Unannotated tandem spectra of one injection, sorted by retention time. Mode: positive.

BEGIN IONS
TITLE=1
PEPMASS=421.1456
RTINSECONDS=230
153.0718 26
174.1039 30
216.1782 24
219.0562 36
249.0867 26
260.2133 26
271.0800 27
279.1550 31
292.0529 25
327.1455 27
351.2115 33
369.0857 33
384.2239 27
404.2388 32
419.1998 50
419.2376 74
419.2973 45
421.1478 999
END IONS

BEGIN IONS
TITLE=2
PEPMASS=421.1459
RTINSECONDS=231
128.0640 61
229.0986 59
277.1074 70
285.1322 81
289.1345 57
305.1771 78
316.1113 57
367.2222 75
373.1867 77
394.0172 56
398.7431 64
407.1513 72
416.4445 59
419.1534 97
419.2076 185
419.2368 175
419.2884 64
421.1475 999
END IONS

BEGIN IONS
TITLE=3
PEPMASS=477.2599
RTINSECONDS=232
180.0984 131
185.0780 97
221.1379 105
261.1066 121
283.1242 101
285.1951 258
292.1669 171
311.1482 99
327.2065 127
328.1966 111
345.2159 999
346.2290 103
380.3297 153
457.3096 117
474.2565 113
474.7368 119
475.2380 121
477.2553 284
END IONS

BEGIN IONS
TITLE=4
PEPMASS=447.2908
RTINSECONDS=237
121.0872 27
149.0508 44
185.1210 35
193.1329 34
219.1215 29
224.9764 27
244.0697 29
261.1100 30
263.1601 29
283.1137 48
307.1484 31
311.0707 32
312.1672 34
409.2080 37
430.3335 47
431.2295 28
443.2425 30
447.2947 999
END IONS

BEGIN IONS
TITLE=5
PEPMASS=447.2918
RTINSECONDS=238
81.0330 95
126.0966 65
135.0785 56
181.0975 47
195.1520 63
227.1272 43
261.1104 59
261.1461 75
273.2148 52
293.1395 60
311.0675 45
327.1369 53
382.2059 52
420.3202 56
430.3218 50
445.2215 56
445.2500 55
447.2933 999
END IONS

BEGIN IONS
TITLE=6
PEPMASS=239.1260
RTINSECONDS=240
105.0325 355
106.0355 54
117.0897 107
163.0743 999
164.0767 88
END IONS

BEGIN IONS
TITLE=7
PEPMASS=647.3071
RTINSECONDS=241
149.0605 135
166.0872 86
180.0989 141
240.0365 62
245.0858 51
297.1256 50
299.1425 57
337.1024 999
338.1113 124
451.2050 54
465.1625 54
490.1992 85
615.2827 159
616.2773 78
644.3297 76
645.2760 64
645.3564 61
647.3106 200
END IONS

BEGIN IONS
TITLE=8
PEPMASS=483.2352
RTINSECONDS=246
137.0607 224
140.0694 148
179.0689 158
180.1105 145
245.1136 186
248.0905 155
267.1617 172
269.1264 169
289.1550 127
303.1654 155
313.1225 145
400.1539 141
429.7669 131
480.2984 196
480.3501 148
481.2418 434
481.3280 245
483.2392 999
END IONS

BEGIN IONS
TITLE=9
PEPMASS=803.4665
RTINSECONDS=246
180.1005 999
209.1278 200
303.1685 308
304.1686 118
338.2022 118
374.2070 135
387.2137 315
388.2032 155
491.3410 145
499.2870 195
501.3175 125
511.2906 468
512.2971 173
513.3083 614
553.6423 125
575.2426 140
593.3181 120
803.4689 290
END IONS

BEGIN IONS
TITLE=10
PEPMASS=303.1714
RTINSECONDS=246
112.0722 33
124.0745 39
135.0781 32
148.0752 68
150.0623 29
166.0861 84
180.1023 46
198.1323 27
213.1024 42
215.1147 45
227.1127 41
228.1277 62
229.1269 50
230.1144 37
230.1396 34
243.1481 530
244.1562 57
303.1707 999
END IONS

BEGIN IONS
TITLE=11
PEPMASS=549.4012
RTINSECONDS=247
158.0927 14
161.1283 12
175.1185 77
176.1307 12
180.0978 13
240.1276 15
337.1029 149
338.1068 32
339.2651 15
454.3311 13
496.3536 29
528.1917 16
531.3957 23
532.4025 13
546.3174 35
547.2628 12
547.3387 46
549.3997 999
END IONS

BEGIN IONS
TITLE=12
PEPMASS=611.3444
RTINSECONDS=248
150.0904 254
168.1008 660
169.1038 99
180.1021 231
275.1737 138
277.1530 61
293.1844 648
294.1893 140
295.1519 57
301.1557 87
303.1643 98
305.1800 109
319.1663 60
594.3466 77
608.3176 67
609.3413 169
609.3922 59
611.3464 999
END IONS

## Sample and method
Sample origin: Homo sapiens
Instrument: maXis
Preparation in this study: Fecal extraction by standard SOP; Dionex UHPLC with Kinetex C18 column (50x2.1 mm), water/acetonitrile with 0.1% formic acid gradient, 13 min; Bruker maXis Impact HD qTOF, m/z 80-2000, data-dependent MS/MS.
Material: feces
Study: Danone fermentation study
